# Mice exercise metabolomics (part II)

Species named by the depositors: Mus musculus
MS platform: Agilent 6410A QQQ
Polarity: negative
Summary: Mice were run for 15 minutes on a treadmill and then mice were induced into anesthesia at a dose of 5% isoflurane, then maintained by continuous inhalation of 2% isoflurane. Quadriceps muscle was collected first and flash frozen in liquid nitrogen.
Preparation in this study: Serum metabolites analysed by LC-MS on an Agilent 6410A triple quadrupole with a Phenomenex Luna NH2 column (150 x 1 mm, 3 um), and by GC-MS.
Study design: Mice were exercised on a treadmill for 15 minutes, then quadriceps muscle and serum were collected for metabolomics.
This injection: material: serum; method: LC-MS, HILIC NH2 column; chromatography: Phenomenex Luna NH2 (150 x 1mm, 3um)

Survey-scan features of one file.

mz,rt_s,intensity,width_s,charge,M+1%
521.010,1302,1.8e3,12,-,-
448.002,1302,1.5e3,9,-,-
625.926,1302,1.5e3,9,-,-
585.936,1302,1.0e3,12,-,-
346.056,1302,9.9e2,18,-,-
654.027,1302,8.4e2,9,-,-
312.909,1303,2.7e3,6,-,-
516.977,1303,1.9e3,11,2,49
448.009,1303,1.6e3,12,-,-
352.860,1303,1.4e3,24,-,-
687.938,1303,1.2e3,6,-,-
721.910,1303,1.1e3,5,-,-
412.825,1303,9.4e2,7,-,-
504.000,1303,8.9e2,11,-,-
403.558,1303,7.7e2,23,-,-
591.957,1303,7.4e2,14,-,-
96.973,1303,7.3e2,28,-,-
346.063,1304,1.1e3,12,-,-
669.933,1304,7.5e2,6,-,-
171.146,1304,7.5e2,11,-,-
354.961,1306,1.8e3,14,-,-
422.532,1306,1.4e3,8,-,-
578.819,1306,1.3e3,16,-,-
476.845,1306,1.1e3,19,1,35
338.902,1306,1.1e3,9,-,-
259.928,1306,9.7e2,5,-,-
340.945,1306,9.4e2,20,-,-
412.830,1306,9.0e2,41,-,-
414.538,1306,7.8e2,11,-,-
194.910,1307,2.4e3,19,-,-
558.067,1307,1.9e3,17,-,-
518.854,1307,1.5e3,23,-,-
184.989,1307,1.4e3,14,-,-
397.869,1307,1.4e3,54,-,-
199.004,1308,1.6e3,23,-,-
473.852,1308,7.8e2,16,-,-
384.969,1308,7.2e2,14,-,-
171.141,1309,7.4e2,32,-,-
418.042,1310,9.6e2,10,-,-
473.843,1310,7.5e2,11,-,-
272.886,1311,1.9e3,88,-,-
259.924,1311,1.4e3,5,-,-
318.518,1311,8.0e2,14,-,-
289.913,1311,7.9e2,8,-,-
441.875,1311,7.1e2,80,-,-
440.876,1312,1.4e3,46,-,-
283.267,1312,1.2e3,17,-,-
398.867,1312,1.0e3,6,-,-
198.958,1313,1.3e3,31,-,-
997.013,1313,8.0e2,120,-,-
338.993,1314,1.7e3,16,-,-
229.013,1314,7.8e2,21,-,-
287.915,1315,2.1e3,32,-,-
285.097,1315,7.7e2,8,-,-
290.907,1315,7.5e2,12,-,-
208.076,1316,7.6e2,31,-,-
311.911,1317,1.4e3,29,-,-
160.845,1317,1.1e3,10,-,-
489.279,1317,8.6e2,34,-,-
157.126,1318,1.5e3,125,-,-
313.913,1318,9.2e2,18,-,-
199.000,1318,9.2e2,13,-,-
261.060,1318,8.7e2,48,-,-
290.912,1318,7.1e2,10,-,-
197.811,1319,1.9e3,33,-,-
332.920,1319,1.2e3,17,-,-
289.918,1319,1.0e3,11,-,-
285.105,1319,7.9e2,14,-,-
136.945,1320,2.4e3,6,-,-
331.920,1320,7.5e2,17,-,-
195.814,1321,1.9e3,30,-,-
214.916,1321,1.5e3,16,-,-
249.040,1322,1.1e3,18,-,-
247.044,1323,2.6e3,25,-,-
257.926,1324,1.8e3,6,-,-
272.885,1324,1.6e3,12,-,-
274.882,1324,1.0e3,9,-,-
294.892,1324,7.1e2,14,-,-
272.889,1325,1.9e3,24,-,-
196.907,1325,1.3e3,54,-,-
176.048,1326,1.2e3,12,-,-
283.268,1326,1.2e3,14,-,-
260.921,1326,1.1e3,17,-,-
276.936,1326,1.1e3,31,-,-
285.099,1326,8.0e2,6,-,-
162.842,1327,1.4e3,37,-,-
297.826,1327,1.3e3,17,-,-
329.927,1327,8.6e2,42,-,-
578.812,1327,7.2e2,10,-,-
331.924,1327,7.1e2,8,-,-
173.962,1329,2.0e3,43,-,-
199.810,1329,1.1e3,14,-,-
255.825,1329,1.0e3,29,-,-
257.824,1329,9.8e2,22,-,-
219.849,1329,8.5e2,26,-,-
134.899,1329,7.1e2,18,-,-
211.937,1330,8.2e2,23,-,-
193.059,1330,7.8e2,13,-,-
186.980,1330,7.8e2,11,-,-
364.892,1331,2.3e3,14,-,-
199.003,1332,1.3e3,13,-,-
487.286,1332,1.1e3,14,-,-
274.884,1332,9.1e2,8,-,-
314.909,1333,2.0e3,59,-,-
257.928,1333,1.9e3,29,-,-
332.922,1333,1.6e3,9,-,-
338.899,1333,1.3e3,9,-,-
551.994,1333,1.1e3,6,-,-
337.902,1334,1.9e3,45,-,-
289.911,1334,8.5e2,18,-,-
194.916,1335,1.3e3,12,-,-
174.958,1336,1.7e3,9,-,-
313.911,1336,1.2e3,14,-,-
255.235,1337,2.5e3,9,-,-
380.909,1337,8.5e2,76,-,-
366.893,1338,1.2e3,36,-,-
143.111,1338,8.6e2,14,-,-
461.270,1338,7.1e2,17,-,-
247.044,1339,2.3e3,7,-,-
257.821,1339,9.2e2,9,-,-
116.966,1339,7.1e2,48,-,-
289.914,1340,1.0e3,15,-,-
477.265,1340,8.4e2,28,-,-
433.300,1340,7.7e2,28,-,-
116.968,1341,9.9e2,12,-,-
136.944,1342,2.6e3,11,-,-
318.896,1342,7.3e2,5,-,-
268.909,1342,7.2e2,12,-,-
310.908,1343,2.0e3,10,-,-
311.916,1343,1.3e3,23,-,-
155.953,1343,1.2e3,11,-,-
331.922,1343,9.5e2,18,-,-
156.951,1343,9.5e2,26,-,-
219.852,1343,7.5e2,8,-,-
276.938,1344,1.3e3,11,-,-
249.042,1344,1.1e3,13,-,-
208.074,1344,8.8e2,29,-,-
176.049,1345,1.2e3,16,-,-
115.080,1345,1.0e3,16,-,-
199.809,1345,8.9e2,16,-,-
259.927,1346,1.6e3,19,-,-
397.867,1347,1.4e3,98,-,-
248.975,1347,9.2e2,21,-,-
235.186,1347,7.1e2,21,-,-
474.849,1348,2.3e3,10,-,-
338.903,1348,1.3e3,12,-,-
193.061,1348,8.1e2,9,-,-
191.022,1349,2.1e3,20,-,-
311.912,1349,1.4e3,12,-,-
274.885,1349,1.1e3,10,-,-
116.966,1349,7.3e2,14,-,-
194.912,1350,2.1e3,8,-,-
338.997,1350,1.8e3,8,-,-
229.016,1350,8.3e2,4,-,-
578.819,1351,1.1e3,27,-,-
456.834,1351,8.8e2,59,-,-
96.975,1351,8.6e2,11,-,-
563.941,1352,2.4e3,12,1,26
362.054,1352,1.3e3,18,-,-
558.064,1352,1.1e3,11,-,-
176.942,1352,1.1e3,7,-,-
252.923,1352,8.1e2,12,-,-
158.929,1353,2.8e3,12,-,-
424.010,1353,2.7e3,11,-,-
565.947,1353,2.6e3,15,-,-
464.000,1353,2.0e3,12,-,-
625.958,1353,1.8e3,13,1,20
1044.973,1353,1.5e3,9,1,40
532.972,1353,1.4e3,10,2,42
275.021,1353,9.8e2,20,-,-
293.896,1353,9.6e2,34,-,-
276.982,1353,7.9e2,12,-,-
659.929,1354,2.3e3,9,1,34
603.950,1354,1.6e3,11,-,-
156.947,1354,1.3e3,20,-,-
579.931,1354,9.8e2,14,-,-
294.893,1354,9.4e2,22,-,-
703.932,1354,7.7e2,7,-,-
677.939,1355,2.2e3,9,1,32
276.934,1355,1.1e3,12,-,-
524.987,1355,1.1e3,5,-,-
285.101,1355,9.1e2,26,-,-
601.924,1355,7.9e2,14,-,-
519.994,1355,7.8e2,12,-,-
412.830,1355,7.6e2,24,-,-
194.908,1356,1.7e3,14,-,-
176.046,1356,1.2e3,8,-,-
283.269,1357,1.5e3,16,-,-
198.958,1357,1.2e3,15,-,-
338.992,1358,1.6e3,42,-,-
395.872,1358,1.0e3,81,-,-
96.972,1358,1.0e3,8,-,-
196.908,1358,9.5e2,7,-,-
439.882,1358,7.5e2,21,-,-
474.844,1359,2.5e3,148,1,41
352.861,1359,1.1e3,45,-,-
475.845,1359,1.1e3,56,-,-
432.932,1359,8.4e2,13,-,-
398.866,1360,1.1e3,102,-,-
174.955,1361,2.0e3,17,-,-
534.812,1361,1.3e3,28,1,51
414.882,1361,1.1e3,39,-,-
255.236,1362,2.5e3,23,-,-
198.955,1362,1.2e3,6,-,-
380.905,1362,8.5e2,6,-,-
473.848,1362,8.3e2,43,-,-
272.888,1363,2.1e3,29,-,-
196.905,1363,1.1e3,6,-,-
116.962,1363,7.1e2,7,-,-
414.887,1364,1.2e3,9,-,-
318.892,1364,7.9e2,13,-,-
199.005,1365,2.2e3,35,-,-
261.057,1365,9.2e2,8,-,-
290.910,1365,7.8e2,25,-,-
268.907,1365,7.3e2,10,-,-
197.810,1366,2.0e3,9,-,-
274.884,1366,1.2e3,10,-,-
331.920,1366,8.1e2,6,-,-
313.911,1367,1.3e3,28,-,-
299.824,1368,7.8e2,14,-,-
176.940,1369,8.4e2,7,-,-
297.827,1370,1.3e3,14,-,-
198.960,1370,1.1e3,8,-,-
289.914,1370,8.2e2,20,-,-
247.046,1371,2.5e3,21,-,-
257.928,1371,2.3e3,23,-,-
162.843,1371,1.2e3,49,-,-
199.810,1371,1.2e3,11,-,-
260.926,1371,1.1e3,8,-,-
285.096,1371,8.4e2,8,-,-
335.902,1373,1.9e3,15,-,-
155.950,1373,1.3e3,59,-,-
230.919,1374,8.5e2,19,-,-
439.880,1374,8.0e2,14,-,-
184.991,1374,7.5e2,5,-,-
195.814,1375,1.4e3,53,-,-
211.936,1375,7.8e2,15,-,-
283.267,1376,1.3e3,17,-,-
156.950,1376,1.0e3,26,-,-
208.075,1376,8.2e2,25,-,-
198.956,1377,1.1e3,9,-,-
255.825,1377,9.8e2,10,-,-
116.966,1377,8.6e2,35,-,-
318.888,1377,8.4e2,11,-,-
441.876,1377,7.2e2,11,-,-
364.888,1378,2.2e3,9,1,28
174.958,1378,1.9e3,27,-,-
160.845,1379,1.4e3,60,-,-
432.938,1379,8.5e2,16,-,-
489.283,1379,7.4e2,29,-,-
337.901,1380,2.0e3,46,-,-
259.925,1380,1.7e3,36,-,-
366.892,1380,1.2e3,22,-,-
380.909,1380,1.1e3,40,-,-
331.917,1380,8.9e2,11,-,-
247.043,1381,2.8e3,14,-,-
214.917,1381,1.8e3,24,-,-
332.918,1381,1.5e3,70,-,-
257.821,1382,1.2e3,68,-,-
199.808,1382,1.0e3,57,-,-
275.017,1382,7.2e2,14,-,-
299.822,1383,9.7e2,46,-,-
272.885,1384,1.7e3,6,1,28
171.140,1384,9.1e2,18,-,-
310.905,1388,2.4e3,67,-,-
255.825,1388,9.7e2,12,-,-
261.063,1388,8.6e2,11,-,-
115.079,1388,7.8e2,89,-,-
260.922,1389,1.4e3,34,-,-
313.912,1389,1.3e3,20,-,-
293.893,1389,7.1e2,18,-,-
414.880,1390,1.1e3,9,-,-
370.875,1391,9.3e2,18,-,-
173.961,1392,2.2e3,40,-,-
272.888,1392,2.1e3,20,-,-
283.267,1392,1.2e3,21,-,-
289.912,1392,1.1e3,30,-,-
339.000,1392,1.0e3,8,-,-
257.928,1393,2.3e3,43,-,-
191.023,1393,1.9e3,40,-,-
255.236,1394,2.7e3,33,-,-
194.911,1394,1.3e3,12,-,-
290.909,1394,9.5e2,15,-,-
329.927,1394,8.3e2,42,-,-
176.049,1395,1.6e3,47,-,-
214.918,1395,1.6e3,15,-,-
248.975,1395,1.1e3,62,-,-
412.827,1395,8.6e2,38,-,-
366.893,1396,1.3e3,12,-,-
274.883,1397,1.1e3,12,-,-
59.016,1397,7.6e2,55,-,-
318.888,1398,9.0e2,29,-,-
500.840,1398,7.7e2,37,-,-
276.937,1399,1.3e3,37,-,-
335.905,1400,2.1e3,82,-,-
195.812,1400,1.5e3,19,-,-
191.020,1401,1.6e3,9,-,-
476.843,1401,8.7e2,64,-,-
174.959,1402,2.2e3,27,-,-
311.911,1402,1.8e3,57,-,-
395.872,1402,1.1e3,16,-,-
293.894,1402,1.0e3,31,-,-
193.057,1402,9.1e2,79,-,-
255.823,1403,1.1e3,10,-,-
219.850,1404,7.6e2,20,-,-
518.852,1405,1.3e3,127,-,-
283.269,1405,1.1e3,5,-,-
256.239,1405,7.7e2,7,-,-
337.899,1406,2.0e3,16,-,-
214.915,1406,1.7e3,9,-,-
198.957,1406,1.5e3,43,-,-
290.906,1406,7.1e2,19,-,-
534.811,1407,1.2e3,63,-,-
249.038,1407,1.1e3,6,-,-
338.993,1407,8.9e2,8,-,-
214.919,1408,1.6e3,19,-,-
329.923,1408,1.1e3,41,-,-
156.952,1408,9.2e2,13,-,-
157.127,1409,1.3e3,47,-,-
199.805,1409,8.3e2,12,-,-
350.864,1409,7.1e2,55,-,-
230.922,1410,8.5e2,29,-,-
197.811,1411,1.9e3,48,-,-
255.826,1411,8.3e2,16,-,-
314.908,1412,2.2e3,66,-,-
332.920,1412,1.6e3,32,-,-
366.894,1412,1.0e3,6,-,-
338.988,1412,9.1e2,8,-,-
196.905,1413,1.5e3,23,-,-
337.902,1414,1.9e3,12,-,-
191.023,1414,1.5e3,43,-,-
274.883,1414,1.3e3,18,-,-
285.099,1414,1.0e3,14,-,-
292.891,1415,2.5e3,8,-,-
214.915,1415,1.7e3,15,-,-
366.890,1416,1.3e3,23,-,-
260.919,1416,1.1e3,7,-,-
186.978,1416,9.0e2,63,-,-
442.867,1416,7.9e2,17,-,-
247.044,1417,2.8e3,19,-,-
477.266,1417,7.1e2,50,-,-
162.841,1418,1.0e3,24,-,-
456.832,1418,9.0e2,30,-,-
338.991,1419,9.7e2,23,-,-
290.909,1419,7.6e2,5,-,-
176.049,1420,1.4e3,21,-,-
283.265,1420,1.2e3,23,-,-
174.960,1421,2.0e3,13,-,-
249.041,1421,1.3e3,51,-,-
331.924,1421,1.1e3,12,-,-
259.923,1423,2.0e3,19,-,-
255.823,1423,1.0e3,16,-,-
289.912,1423,9.2e2,21,-,-
272.887,1424,1.7e3,21,-,-
156.947,1424,1.1e3,58,-,-
325.021,1424,7.6e2,28,-,-
143.111,1425,9.6e2,120,-,-
578.818,1425,8.8e2,93,-,-
261.058,1425,8.1e2,16,-,-
209.937,1426,1.8e3,69,-,-
395.870,1426,1.3e3,33,-,-
116.964,1426,7.8e2,11,-,-
310.906,1427,2.2e3,57,-,-
155.950,1427,1.3e3,45,-,-
195.813,1428,1.1e3,12,-,-
297.829,1428,1.1e3,11,-,-
500.840,1428,9.5e2,83,-,-
290.908,1428,7.3e2,9,-,-
332.917,1429,1.6e3,15,-,-
96.972,1429,1.5e3,11,-,-
299.825,1429,8.4e2,11,-,-
197.813,1430,1.6e3,5,-,-
414.887,1430,1.1e3,10,-,-
372.976,1430,1.0e3,10,-,-
289.913,1430,9.5e2,22,-,-
199.811,1430,8.7e2,6,-,-
160.848,1431,1.2e3,11,-,-
510.914,1431,7.8e2,55,-,-
257.928,1432,2.1e3,24,-,-
366.895,1432,1.3e3,10,-,-
174.962,1433,1.7e3,10,-,-
260.925,1433,1.3e3,20,-,-
96.976,1433,1.1e3,11,-,-
248.978,1433,9.7e2,12,-,-
311.915,1434,1.4e3,10,-,-
380.908,1434,1.1e3,43,-,-
257.821,1435,8.3e2,17,-,-
283.269,1436,1.2e3,11,-,-
274.886,1438,1.2e3,28,-,-
880.023,1438,9.9e2,127,-,-
249.041,1439,1.1e3,14,-,-
475.841,1439,9.3e2,16,-,-
395.865,1440,1.1e3,12,-,-
331.922,1440,9.3e2,5,-,-
332.915,1441,1.7e3,8,-,-
59.017,1441,7.7e2,38,-,-
290.909,1442,1.1e3,12,-,-
255.822,1444,1.1e3,8,-,-
372.973,1445,9.9e2,21,-,-
255.826,1445,9.6e2,19,-,-
